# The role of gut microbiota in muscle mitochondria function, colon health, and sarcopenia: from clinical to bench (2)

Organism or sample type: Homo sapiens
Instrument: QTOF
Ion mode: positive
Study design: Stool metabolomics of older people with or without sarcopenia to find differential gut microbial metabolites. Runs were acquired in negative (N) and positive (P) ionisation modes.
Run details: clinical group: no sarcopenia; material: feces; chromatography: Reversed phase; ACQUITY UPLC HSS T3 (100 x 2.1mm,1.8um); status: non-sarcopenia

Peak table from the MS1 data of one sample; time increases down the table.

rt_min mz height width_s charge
6.18 247.087 1.4e3 3 -
6.18 298.144 6.3e2 4 -
6.18 363.299 1.0e3 4 -
6.20 347.305 1.7e3 3 1
6.22 357.279 6.6e2 5 -
6.22 355.264 3.2e2 4 -
6.22 346.258 2.9e2 7 -
6.23 243.099 1.1e3 6 -
6.23 222.170 1.0e3 5 -
6.23 89.060 6.3e2 7 -
6.24 386.290 7.5e2 3 -
6.24 303.111 6.5e2 5 -
6.24 322.142 6.0e2 2 -
6.24 145.123 4.4e2 4 -
6.25 495.331 3.5e2 3 -
6.27 124.024 4.7e2 4 -
6.28 130.159 3.4e2 5 -
6.29 178.077 4.1e2 5 -
6.30 235.098 1.3e3 6 -
6.30 461.125 8.8e2 4 -
6.30 171.069 7.8e2 6 -
6.30 191.073 4.6e2 4 -
6.30 463.122 4.3e2 3 -
6.30 190.065 3.9e2 4 -
6.30 165.070 2.6e2 2 -
6.31 867.310 1.2e3 3 1
6.31 447.149 7.1e2 4 -
6.31 180.081 6.1e2 6 -
6.31 347.306 3.2e2 2 -
6.33 446.153 5.3e2 5 -
6.33 381.310 9.5e2 8 -
6.37 376.176 1.7e3 3 1
6.37 473.190 4.7e2 3 -
6.38 89.060 3.3e2 14 -
6.38 230.248 6.7e2 3 -
6.39 305.172 2.8e2 4 -
6.40 163.133 4.6e2 65 -
6.40 383.326 2.9e2 5 -
6.41 180.978 7.5e2 8 -
6.41 265.179 4.8e2 16 -
6.41 465.328 3.3e2 2 -
6.41 243.099 3.0e2 6 -
6.41 209.154 2.9e2 5 -
6.42 142.976 5.1e2 15 -
6.42 349.198 4.4e2 19 -
6.42 307.189 3.6e2 13 -
6.42 104.993 2.7e2 3 -
6.43 256.964 1.0e3 11 -
6.44 406.352 6.2e2 4 -
6.44 611.282 5.3e2 8 -
6.44 587.285 4.1e2 8 -
6.44 344.242 3.8e2 4 -
6.44 439.163 3.8e2 12 -
6.44 130.159 3.2e2 2 -
6.45 741.325 1.1e3 5 1
6.45 592.319 6.2e2 14 -
6.46 605.295 5.7e2 10 -
6.46 223.169 5.2e2 15 -
6.47 360.237 3.3e2 5 -
6.48 328.248 5.7e2 8 -
6.48 357.279 3.9e2 4 -
6.48 267.196 3.8e2 12 -
6.49 303.170 1.3e3 4 -
6.49 295.144 1.3e3 4 -
6.49 442.210 7.2e2 4 -
6.49 291.171 4.1e2 2 -
6.50 294.136 6.3e2 5 -
6.51 283.190 3.2e2 11 -
6.52 291.194 2.7e2 5 -
6.53 485.267 9.3e2 4 -
6.53 241.180 4.9e2 14 -
6.53 209.154 2.8e2 6 -
6.53 263.162 3.7e2 11 -
6.53 353.230 3.0e2 14 -
6.54 175.148 3.7e2 11 -
6.55 373.274 5.0e2 8 -
6.55 94.041 4.0e2 54 -
6.56 95.086 5.1e2 27 -
6.56 305.173 2.8e2 6 -
6.57 124.024 5.4e2 17 -
6.58 211.169 5.0e2 10 -
6.58 407.240 3.5e2 3 -
6.58 411.214 1.3e3 3 -
6.58 310.130 6.2e2 2 -
6.58 193.159 4.9e2 11 -
6.58 456.332 3.6e2 3 -
6.58 313.238 3.1e2 3 -
6.59 416.169 9.8e2 3 -
6.59 432.143 4.1e2 2 -
6.60 109.101 3.1e2 9 -
6.62 460.362 5.7e2 4 -
6.62 405.311 3.1e2 2 -
6.63 424.098 9.9e2 3 -
6.63 178.077 7.7e2 4 -
6.63 180.081 7.4e2 3 -
6.63 895.269 5.4e2 2 -
6.63 367.331 4.4e2 3 -
6.63 190.065 3.7e2 4 -
6.63 897.267 3.7e2 2 -
6.68 897.463 6.5e2 2 -
6.68 412.305 1.7e3 5 1
6.68 416.342 1.1e3 4 -
6.68 328.260 1.0e3 2 -
6.69 421.153 1.3e3 3 -
6.69 456.368 1.3e3 3 -
6.69 158.153 5.9e2 3 -
6.69 403.320 5.3e2 3 -
6.69 385.310 4.2e2 2 -
6.71 300.159 6.0e2 3 -
6.71 274.145 3.6e2 2 -
6.72 323.183 3.8e2 8 -
6.72 360.237 3.3e2 6 -
6.72 307.189 3.7e2 10 -
6.72 279.232 3.1e2 5 -
6.73 357.279 6.6e2 6 -
6.73 450.201 3.2e2 2 -
6.75 335.219 4.8e2 29 -
6.75 241.179 4.5e2 16 -
6.75 557.324 3.2e2 3 -
6.76 124.024 4.2e2 12 -
6.76 330.264 3.3e2 2 -
6.76 89.060 3.3e2 5 -
6.76 283.190 3.1e2 17 -
6.76 255.195 3.1e2 8 -
6.76 347.183 2.9e2 5 -
6.77 368.279 1.1e3 3 -
6.77 275.278 3.0e2 11 -
6.77 408.140 5.4e2 3 -
6.77 325.200 3.8e2 7 -
6.78 277.216 4.7e2 11 -
6.79 142.976 3.9e2 11 -
6.79 409.256 3.9e2 2 -
6.80 362.290 9.7e2 3 -
6.80 509.202 3.6e2 3 -
6.80 482.346 3.0e2 2 -
6.80 491.297 2.5e2 4 -
6.81 367.245 7.0e2 4 -
6.81 349.198 3.3e2 5 -
6.82 227.164 8.7e2 4 -
6.82 344.280 7.8e2 3 -
6.82 416.196 4.0e2 2 -
6.83 267.195 4.1e2 19 -
6.84 438.331 4.5e2 4 -
6.84 390.264 4.1e2 4 -
6.85 725.330 8.0e2 4 1
6.86 629.353 3.5e2 2 -
6.87 395.255 1.0e3 8 -
6.87 508.363 3.6e2 2 -
6.87 291.229 1.0e3 4 -
6.87 452.347 3.8e2 3 -
6.87 488.266 3.7e2 3 -
6.88 235.097 3.0e2 5 -
6.89 817.580 8.7e2 2 -
6.89 391.284 7.3e2 5 -
6.89 272.128 4.4e2 3 -
6.89 979.419 3.4e2 4 -
6.89 390.300 3.1e2 5 -
6.89 396.259 2.6e2 5 -
6.90 522.342 4.9e2 2 -
6.90 509.187 3.3e2 5 -
6.90 495.331 2.9e2 3 -
6.91 335.183 7.2e2 3 -
6.91 442.352 3.8e2 3 -
6.92 392.280 1.4e3 7 1
6.92 295.189 6.9e2 3 -
6.92 421.135 5.0e2 2 -
6.92 655.275 1.4e3 4 1
6.92 307.189 3.8e2 4 -
6.92 482.347 3.2e2 3 -
6.93 435.132 1.1e3 4 -
6.93 251.201 3.2e2 2 -
6.94 227.164 5.4e2 3 -
6.94 437.301 5.3e2 4 -
6.94 367.246 2.4e2 2 -
6.95 81.070 4.9e2 53 -
6.96 454.331 5.1e2 3 -
6.97 472.341 1.1e3 3 1
6.97 431.315 4.2e2 4 -
6.97 221.154 3.2e2 17 -
6.98 241.179 3.0e2 2 -
6.98 489.318 2.9e2 2 -
6.99 438.324 1.1e3 5 -
6.99 309.205 5.9e2 44 -
7.00 287.139 1.5e3 3 -
7.00 416.196 8.2e2 9 -
7.00 417.202 4.5e2 2 -
7.00 511.203 4.3e2 13 -
7.01 459.318 4.9e2 3 -
7.01 517.220 2.8e2 3 -
7.01 239.164 2.6e2 3 -
7.02 285.076 8.9e2 4 -
7.02 265.179 3.4e2 9 -
7.02 328.248 1.0e3 10 -
7.02 362.290 7.4e2 4 -
7.02 594.333 3.6e2 4 -
7.04 307.189 3.7e2 2 -
7.06 440.336 4.6e2 5 -
7.06 479.336 3.4e2 9 -
7.07 619.311 6.6e2 4 -
7.07 109.101 4.1e2 6 -
